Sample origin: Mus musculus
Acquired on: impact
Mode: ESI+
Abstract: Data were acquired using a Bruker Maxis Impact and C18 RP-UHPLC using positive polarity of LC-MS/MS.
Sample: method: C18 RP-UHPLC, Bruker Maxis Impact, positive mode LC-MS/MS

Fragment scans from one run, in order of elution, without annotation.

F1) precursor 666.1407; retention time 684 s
| m/z | rel. int. |
|---|---|
| 117.087 | 100 |
| 313.196 | 54 |
| 380.249 | 83 |
| 409.268 | 65 |
| 438.288 | 58 |
| 447.292 | 85 |
| 467.310 | 56 |
| 496.322 | 54 |
| 505.333 | 54 |
| 621.419 | 52 |

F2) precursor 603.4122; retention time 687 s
| m/z | rel. int. |
|---|---|
| 115.963 | 5 |
| 603.410 | 100 |

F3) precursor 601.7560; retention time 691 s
| m/z | rel. int. |
|---|---|
| 599.412 | 100 |
| 600.081 | 87 |

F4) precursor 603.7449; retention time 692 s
| m/z | rel. int. |
|---|---|
| 603.411 | 95 |
| 603.746 | 100 |
| 604.081 | 57 |

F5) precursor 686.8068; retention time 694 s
| m/z | rel. int. |
|---|---|
| 261.139 | 5 |
| 667.457 | 13 |
| 667.788 | 17 |
| 668.127 | 14 |
| 668.461 | 6 |
| 669.133 | 5 |
| 686.807 | 100 |

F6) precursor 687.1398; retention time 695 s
| m/z | rel. int. |
|---|---|
| 117.088 | 3 |
| 525.854 | 3 |
| 667.458 | 9 |
| 667.789 | 3 |
| 668.123 | 3 |
| 685.436 | 4 |
| 687.140 | 100 |

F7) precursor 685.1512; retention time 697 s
| m/z | rel. int. |
|---|---|
| 215.144 | 100 |
| 313.199 | 67 |
| 409.775 | 67 |
| 667.472 | 79 |
| 667.789 | 85 |
| 681.710 | 84 |

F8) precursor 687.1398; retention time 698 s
| m/z | rel. int. |
|---|---|
| 117.089 | 2 |
| 438.289 | 1 |
| 447.299 | 1 |
| 505.341 | 1 |
| 685.464 | 1 |
| 687.139 | 100 |

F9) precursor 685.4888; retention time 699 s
| m/z | rel. int. |
|---|---|
| 175.132 | 69 |
| 186.122 | 76 |
| 313.199 | 60 |
| 389.255 | 62 |
| 447.296 | 92 |
| 467.309 | 82 |
| 496.835 | 58 |
| 682.461 | 100 |
| 683.447 | 72 |

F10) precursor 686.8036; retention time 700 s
| m/z | rel. int. |
|---|---|
| 117.089 | 1 |
| 157.104 | 1 |
| 175.130 | 1 |
| 380.251 | 2 |
| 389.250 | 1 |
| 447.287 | 2 |
| 467.309 | 1 |
| 496.329 | 2 |
| 505.335 | 1 |
| 686.804 | 100 |

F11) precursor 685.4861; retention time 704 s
| m/z | rel. int. |
|---|---|
| 313.199 | 79 |
| 380.247 | 69 |
| 389.248 | 73 |
| 438.291 | 78 |
| 447.293 | 100 |
| 467.314 | 69 |
| 525.352 | 66 |
| 621.424 | 82 |
| 679.463 | 65 |
| 681.963 | 73 |

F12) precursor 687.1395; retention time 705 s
| m/z | rel. int. |
|---|---|
| 117.090 | 1 |
| 313.197 | 1 |
| 389.253 | 1 |
| 409.268 | 2 |
| 409.772 | 1 |
| 438.291 | 1 |
| 447.295 | 1 |
| 496.334 | 1 |
| 505.337 | 1 |
| 687.140 | 100 |

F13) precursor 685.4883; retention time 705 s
| m/z | rel. int. |
|---|---|
| 313.200 | 75 |
| 371.243 | 79 |
| 380.246 | 100 |
| 389.250 | 71 |
| 438.286 | 99 |
| 438.791 | 74 |
| 447.295 | 94 |
| 467.308 | 87 |
| 496.330 | 88 |
| 679.462 | 81 |

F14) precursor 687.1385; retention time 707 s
| m/z | rel. int. |
|---|---|
| 117.088 | 1 |
| 389.252 | 1 |
| 409.269 | 1 |
| 438.288 | 1 |
| 447.293 | 1 |
| 467.309 | 1 |
| 554.372 | 1 |
| 621.419 | 1 |
| 679.465 | 1 |
| 687.139 | 100 |

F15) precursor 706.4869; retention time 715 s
| m/z | rel. int. |
|---|---|
| 686.802 | 69 |
| 687.139 | 48 |
| 687.475 | 43 |
| 687.813 | 10 |
| 706.482 | 100 |

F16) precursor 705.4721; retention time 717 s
| m/z | rel. int. |
|---|---|
| 438.787 | 8 |
| 665.443 | 7 |
| 686.804 | 44 |
| 687.142 | 48 |
| 687.471 | 9 |
| 687.816 | 8 |
| 705.470 | 100 |

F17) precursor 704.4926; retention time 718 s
| m/z | rel. int. |
|---|---|
| 175.127 | 42 |
| 686.806 | 100 |
| 687.133 | 85 |
| 687.470 | 49 |
| 702.154 | 36 |
| 702.498 | 37 |

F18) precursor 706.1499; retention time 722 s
| m/z | rel. int. |
|---|---|
| 87.043 | 1 |
| 134.999 | 1 |
| 157.099 | 1 |
| 438.284 | 2 |
| 447.291 | 1 |
| 686.802 | 3 |
| 687.143 | 4 |
| 687.473 | 2 |
| 690.132 | 2 |
| 706.148 | 100 |

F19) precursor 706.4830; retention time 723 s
| m/z | rel. int. |
|---|---|
| 117.089 | 2 |
| 438.286 | 1 |
| 467.301 | 2 |
| 505.347 | 1 |
| 525.348 | 1 |
| 554.375 | 1 |
| 686.793 | 2 |
| 687.135 | 2 |
| 687.469 | 3 |
| 706.482 | 100 |

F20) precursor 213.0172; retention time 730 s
| m/z | rel. int. |
|---|---|
| 111.035 | 14 |
| 129.044 | 30 |
| 148.973 | 52 |
| 150.969 | 15 |
| 158.969 | 21 |
| 162.990 | 100 |
| 164.989 | 35 |
| 170.188 | 19 |
| 172.986 | 54 |
| 174.985 | 14 |
